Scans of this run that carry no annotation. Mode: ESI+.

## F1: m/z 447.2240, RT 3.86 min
279.1242 | 100.0;
429.2296 | 45.8;
280.1251 | 23.1;
430.2341 | 19.7;
431.1578 | 11.4;
429.1830 | 8.6;
431.1900 | 7.1;
429.1421 | 6.9;
430.1251 | 6.9;
433.1859 | 5.6;
430.1674 | 5.5;
432.1251 | 5.4;
418.1604 | 5.2;
431.1266 | 5.1;
431.2262 | 4.9;
430.1961 | 4.7;
428.1601 | 4.5;
420.1836 | 4.4

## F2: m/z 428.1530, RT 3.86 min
360.2167 | 100.0;
410.1190 | 75.3;
414.2590 | 59.2;
300.1229 | 49.8;
388.1454 | 47.7;
413.1477 | 45.9;
361.2223 | 40.2;
410.1501 | 39.5;
368.1366 | 36.4;
412.1820 | 35.1;
412.1584 | 34.9;
385.1803 | 33.9;
414.1312 | 32.6;
409.1703 | 31.2;
399.1573 | 30.2;
414.1954 | 29.2;
411.1980 | 27.9;
270.1087 | 26.7

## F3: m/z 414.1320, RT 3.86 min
398.2320 | 100.0;
396.1430 | 45.0;
398.1270 | 30.1;
398.1642 | 28.8;
400.1634 | 26.0;
399.2388 | 24.7;
397.1892 | 19.4;
369.1690 | 19.3;
339.1243 | 17.3;
399.1555 | 16.9;
395.1156 | 16.4;
371.2384 | 16.3;
197.1270 | 15.5;
354.1287 | 15.2;
396.1090 | 15.0;
278.1494 | 14.8;
397.1565 | 14.7;
400.1305 | 14.3

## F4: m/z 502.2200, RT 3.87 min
484.1858 | 100.0;
486.1984 | 88.5;
488.1566 | 87.5;
483.1940 | 77.6;
444.2005 | 65.6;
412.2521 | 57.4;
487.1521 | 55.4;
458.2617 | 54.7;
484.1384 | 53.4;
386.1677 | 52.9;
483.1312 | 45.4;
485.2082 | 44.9;
460.1844 | 44.5;
488.1821 | 38.9;
441.1818 | 38.4;
487.2469 | 36.0;
485.1781 | 35.7;
331.1608 | 34.3

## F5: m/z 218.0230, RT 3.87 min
200.0670 | 100.0;
202.0598 | 70.1;
190.0853 | 66.2;
162.0900 | 62.6;
202.0864 | 51.8;
139.0031 | 47.8;
175.0692 | 45.4;
199.0811 | 42.9;
176.0716 | 41.5;
191.0872 | 40.2;
191.0687 | 38.3;
203.0938 | 36.5;
189.0649 | 34.6;
172.0776 | 33.6;
204.0986 | 32.2;
175.0927 | 30.4;
137.0199 | 28.3;
206.0877 | 27.5

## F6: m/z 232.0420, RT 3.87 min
216.0630 | 100.0;
192.0908 | 99.7;
204.1093 | 96.4;
204.0958 | 96.3;
195.0831 | 91.2;
208.0764 | 75.8;
203.0689 | 74.3;
206.0809 | 72.7;
216.0925 | 71.7;
213.1030 | 71.5;
158.0597 | 71.5;
189.0525 | 70.9;
216.1057 | 70.7;
203.0859 | 67.9;
190.0745 | 66.1;
190.0908 | 65.2;
204.0666 | 64.3;
120.0844 | 64.0

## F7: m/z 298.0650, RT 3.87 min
256.0964 | 100.0;
298.0651 | 98.7;
282.1119 | 72.6;
240.0939 | 54.3;
270.1150 | 46.7;
282.0777 | 46.2;
255.1085 | 43.6;
269.0814 | 41.9;
280.1009 | 41.0;
230.0812 | 37.3;
252.1019 | 36.9;
280.1344 | 35.5;
279.0713 | 35.2;
283.0940 | 35.0;
253.0933 | 34.0;
215.0756 | 33.5;
241.1100 | 30.9;
269.1025 | 28.0

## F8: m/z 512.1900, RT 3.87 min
512.1951 | 100.0;
163.0383 | 57.9;
497.1675 | 37.1;
498.1853 | 17.3;
495.1579 | 17.1;
493.1681 | 17.1;
494.1860 | 15.8;
496.1740 | 15.7;
117.0299 | 14.1;
494.2437 | 12.9;
494.1457 | 12.8;
495.2420 | 10.6;
337.1625 | 10.5;
145.0255 | 10.3;
496.2599 | 10.3;
335.1334 | 9.8;
400.1335 | 9.8;
493.2878 | 9.3

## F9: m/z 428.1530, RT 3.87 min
428.1474 | 100.0;
410.1370 | 33.8;
360.2174 | 29.4;
411.1473 | 29.0;
410.1705 | 27.9;
412.1681 | 22.7;
413.1349 | 22.3;
385.0977 | 18.3;
411.1870 | 18.2;
411.1170 | 17.6;
412.1380 | 15.2;
385.1414 | 15.0;
410.1992 | 14.0;
414.1659 | 13.8;
384.1278 | 13.4;
306.1111 | 13.4;
300.1205 | 13.0;
370.1673 | 12.5

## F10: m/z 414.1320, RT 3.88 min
398.2327 | 100.0;
414.1341 | 88.1;
396.1465 | 27.6;
398.1131 | 19.5;
354.1318 | 18.2;
399.2372 | 18.1;
398.1499 | 15.7;
397.1643 | 15.4;
397.1413 | 13.5;
356.1479 | 13.1;
397.1147 | 10.4;
398.2018 | 10.4;
369.1232 | 9.8;
277.1286 | 9.3;
356.0969 | 9.3;
240.1030 | 8.9;
320.0844 | 8.9;
396.1903 | 8.9

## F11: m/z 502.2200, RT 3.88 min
502.2193 | 100.0;
487.1960 | 16.6;
484.1970 | 12.6;
344.1526 | 11.3;
330.1329 | 11.2;
486.1760 | 11.2;
486.2065 | 10.1;
458.1791 | 9.7;
484.1489 | 8.8;
485.2318 | 8.6;
486.1287 | 7.9;
458.2594 | 7.6;
484.1216 | 7.6;
459.1555 | 7.6;
336.1093 | 7.5;
426.1399 | 6.9;
211.0766 | 6.8;
483.1978 | 6.8

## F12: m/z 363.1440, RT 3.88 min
204.1034 | 100.0;
348.1259 | 66.8;
346.1159 | 50.3;
344.1502 | 41.7;
346.1458 | 37.4;
345.1274 | 36.1;
347.1344 | 34.8;
257.0934 | 34.5;
316.1064 | 34.4;
345.0824 | 34.3;
345.1657 | 33.4;
319.1407 | 31.5;
239.1115 | 31.1;
336.0932 | 29.7;
321.1316 | 29.6;
349.1263 | 29.3;
305.1233 | 28.9;
303.1264 | 28.4

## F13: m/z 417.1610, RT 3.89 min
399.2355 | 100.0;
400.1613 | 91.2;
398.1437 | 90.8;
398.2260 | 90.7;
402.1810 | 82.7;
400.1265 | 73.3;
373.1594 | 72.6;
401.1613 | 68.5;
402.1223 | 66.1;
374.1592 | 64.5;
375.1747 | 60.6;
389.1496 | 58.8;
403.1572 | 56.9;
388.1460 | 56.8;
336.1256 | 51.6;
358.1256 | 51.0;
402.1526 | 50.9;
310.1107 | 50.4

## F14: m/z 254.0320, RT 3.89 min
226.0876 | 100.0;
211.0803 | 75.1;
240.0680 | 57.0;
199.0790 | 49.1;
228.1041 | 44.5;
167.1187 | 43.9;
238.0513 | 43.5;
238.0848 | 40.6;
226.1174 | 39.8;
239.0608 | 36.3;
208.0792 | 32.1;
212.0685 | 30.7;
213.0517 | 30.6;
239.0835 | 29.7;
198.0912 | 29.4;
227.0871 | 29.1;
213.0913 | 28.5;
238.0980 | 27.2

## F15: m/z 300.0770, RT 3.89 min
285.1650 | 100.0;
283.1075 | 99.2;
267.1479 | 92.2;
282.1149 | 82.1;
284.1286 | 80.5;
254.0800 | 78.4;
257.0813 | 62.2;
238.0981 | 61.4;
253.1018 | 59.4;
283.0665 | 58.9;
242.0822 | 54.4;
271.0914 | 52.7;
284.0729 | 49.1;
255.1060 | 47.2;
256.0999 | 46.5;
286.1103 | 45.2;
240.0699 | 44.9;
285.0691 | 44.0

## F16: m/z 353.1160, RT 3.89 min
337.1254 | 100.0;
334.1073 | 78.3;
338.1468 | 74.6;
338.0984 | 66.6;
324.1286 | 59.0;
336.1659 | 46.4;
310.1400 | 46.3;
308.1002 | 42.4;
282.0565 | 41.4;
336.1095 | 39.9;
295.1003 | 39.8;
294.1128 | 39.7;
335.1243 | 39.4;
296.0953 | 39.1;
327.1495 | 36.0;
282.1143 | 31.6;
312.1216 | 30.6;
311.1416 | 30.1

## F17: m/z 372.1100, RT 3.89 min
354.1386 | 100.0;
326.1371 | 81.7;
355.1241 | 71.4;
329.1627 | 52.1;
312.1197 | 51.0;
356.1042 | 50.1;
354.1661 | 46.9;
356.1796 | 37.2;
313.1559 | 34.0;
289.1584 | 32.2;
354.1016 | 31.5;
340.1213 | 30.6;
356.1292 | 30.4;
328.1243 | 29.7;
176.0706 | 29.5;
332.1751 | 28.2;
356.1471 | 28.0;
358.1575 | 27.8

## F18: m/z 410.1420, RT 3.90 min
392.1427 | 100.0;
394.1401 | 80.3;
392.1672 | 79.0;
367.1553 | 72.0;
395.1364 | 71.0;
350.1460 | 61.5;
393.1955 | 56.2;
365.1498 | 55.5;
369.1585 | 48.8;
352.1161 | 47.1;
391.1727 | 40.2;
202.0946 | 39.0;
293.1446 | 39.0;
369.1212 | 38.7;
350.1059 | 37.5;
303.1251 | 35.7;
392.1087 | 35.3;
391.1365 | 35.2

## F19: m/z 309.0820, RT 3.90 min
309.0789 | 100.0;
292.0941 | 46.4;
294.1128 | 39.7;
266.1170 | 29.9;
280.0969 | 29.5;
291.1173 | 29.1;
267.1118 | 28.9;
269.1036 | 22.3;
282.1134 | 22.3;
292.1284 | 21.8;
294.0861 | 21.1;
265.0942 | 20.6;
252.0995 | 20.1;
266.0775 | 19.8;
267.0894 | 19.3;
294.0699 | 19.1;
293.1352 | 18.8;
293.0881 | 18.7

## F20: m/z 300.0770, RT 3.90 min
282.1142 | 100.0;
283.1155 | 79.5;
284.0889 | 77.1;
283.0843 | 49.4;
285.1159 | 45.0;
254.1178 | 41.2;
243.1091 | 39.1;
214.0762 | 37.1;
271.1013 | 36.6;
283.1480 | 36.1;
242.0845 | 35.8;
286.1023 | 35.3;
216.9580 | 35.2;
281.0891 | 34.2;
240.0978 | 33.9;
256.1009 | 33.2;
244.0803 | 32.2;
241.0957 | 31.6

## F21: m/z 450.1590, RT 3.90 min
450.1527 | 100.0;
434.1568 | 20.5;
432.1414 | 15.2;
435.1831 | 12.5;
434.1987 | 11.6;
435.1527 | 11.0;
433.1378 | 10.9;
431.1476 | 8.7;
393.1438 | 8.5;
406.1322 | 8.3;
420.1464 | 8.1;
433.1148 | 7.8;
434.1187 | 7.5;
295.1443 | 7.1;
435.1252 | 7.0;
282.1094 | 6.7;
408.2090 | 6.4;
418.1686 | 6.0

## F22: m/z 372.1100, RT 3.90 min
354.1345 | 100.0;
355.1528 | 48.6;
355.1255 | 45.0;
354.1696 | 44.1;
354.0989 | 42.2;
353.1577 | 37.2;
356.1040 | 36.0;
326.1446 | 35.9;
312.1314 | 35.1;
345.1347 | 34.4;
313.0960 | 32.9;
344.1158 | 32.8;
356.1370 | 31.7;
294.1112 | 31.5;
340.1508 | 31.3;
358.1253 | 29.7;
314.1394 | 28.8;
325.1574 | 28.8

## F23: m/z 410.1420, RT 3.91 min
394.1292 | 100.0;
393.1274 | 89.8;
367.1698 | 77.7;
392.1389 | 72.1;
394.1631 | 62.5;
392.1935 | 61.1;
350.1317 | 56.7;
382.1331 | 55.7;
396.1435 | 55.7;
393.1834 | 52.8;
378.1304 | 49.1;
351.1208 | 46.3;
382.1899 | 46.2;
391.1312 | 44.4;
364.1584 | 42.4;
395.1442 | 39.3;
339.1362 | 39.2;
392.1652 | 39.2

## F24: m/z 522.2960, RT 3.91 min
506.3004 | 100.0;
507.3060 | 30.8;
140.1434 | 29.4;
522.2964 | 29.4;
504.1528 | 29.4;
506.1855 | 22.5;
208.1076 | 21.3;
385.2397 | 18.9;
505.1649 | 18.7;
504.2790 | 17.5;
504.2065 | 16.9;
464.1705 | 15.3;
508.2035 | 13.9;
503.1701 | 13.5;
503.2012 | 13.0;
505.2113 | 12.5;
506.1275 | 11.5;
463.1606 | 11.0

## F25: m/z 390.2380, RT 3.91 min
348.1260 | 100.0;
374.1364 | 94.8;
372.2485 | 92.6;
376.1399 | 62.4;
376.1195 | 62.3;
373.1773 | 60.9;
372.1281 | 52.4;
346.1231 | 52.3;
331.1254 | 50.5;
333.1357 | 47.9;
375.1698 | 46.9;
374.1577 | 46.4;
375.1194 | 45.7;
371.1351 | 44.9;
256.0936 | 42.4;
349.1653 | 42.1;
373.1491 | 41.8;
372.1483 | 41.6

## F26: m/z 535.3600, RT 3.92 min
263.1738 | 100.0;
262.1903 | 38.9;
518.1694 | 27.3;
422.2717 | 26.2;
403.2682 | 24.3;
149.1071 | 20.5;
290.1859 | 20.4;
519.1982 | 20.1;
520.1439 | 18.4;
517.2131 | 17.1;
520.2149 | 14.5;
264.1721 | 12.8;
342.2058 | 12.8;
517.1746 | 12.7;
291.1682 | 12.1;
264.1852 | 11.9;
516.1833 | 11.5;
519.2529 | 10.8

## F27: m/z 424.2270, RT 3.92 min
406.1282 | 100.0;
409.1426 | 89.9;
408.1469 | 87.0;
408.1813 | 70.9;
407.1226 | 62.1;
406.1641 | 56.5;
407.1706 | 55.8;
381.1413 | 54.6;
410.1638 | 54.3;
380.1202 | 45.8;
382.1575 | 43.8;
407.1485 | 43.5;
405.1863 | 42.8;
396.1569 | 38.7;
393.1512 | 38.1;
366.1676 | 36.7;
366.1387 | 35.7;
405.1457 | 33.8

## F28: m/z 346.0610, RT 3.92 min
328.1079 | 100.0;
318.1189 | 61.1;
304.1226 | 57.6;
332.1355 | 54.3;
205.1215 | 52.7;
332.0930 | 50.8;
242.0820 | 48.7;
328.1487 | 45.5;
329.1439 | 44.7;
329.1185 | 44.4;
330.1112 | 42.5;
330.1334 | 36.0;
329.1608 | 35.5;
316.1154 | 34.7;
330.0813 | 34.1;
275.1234 | 33.5;
301.1255 | 32.6;
259.1146 | 32.3

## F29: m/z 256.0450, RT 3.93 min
242.0551 | 100.0;
214.0839 | 81.4;
240.0658 | 73.8;
228.1002 | 73.0;
238.0847 | 70.3;
213.0710 | 63.9;
240.1014 | 51.8;
242.1021 | 50.4;
239.0823 | 48.4;
241.0784 | 42.7;
199.0700 | 41.4;
227.0730 | 39.8;
230.1134 | 39.3;
213.1124 | 37.5;
213.0944 | 36.9;
216.1018 | 34.6;
214.0564 | 34.3;
230.0846 | 34.3

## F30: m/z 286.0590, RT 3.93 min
270.1135 | 100.0;
268.0956 | 76.5;
244.1174 | 73.4;
268.0645 | 57.9;
240.0968 | 56.9;
244.1316 | 56.0;
270.0761 | 54.8;
269.1252 | 54.5;
269.0828 | 48.0;
242.1284 | 47.0;
243.1086 | 46.9;
226.0847 | 46.6;
270.0455 | 41.9;
213.0719 | 40.7;
242.0847 | 38.2;
271.1096 | 37.8;
267.1220 | 37.7;
258.0904 | 37.6

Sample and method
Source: Lecanicillium psalliotae
Instrument: Xevo TQ MS
Sample: strain: H35; medium: coffee
Title: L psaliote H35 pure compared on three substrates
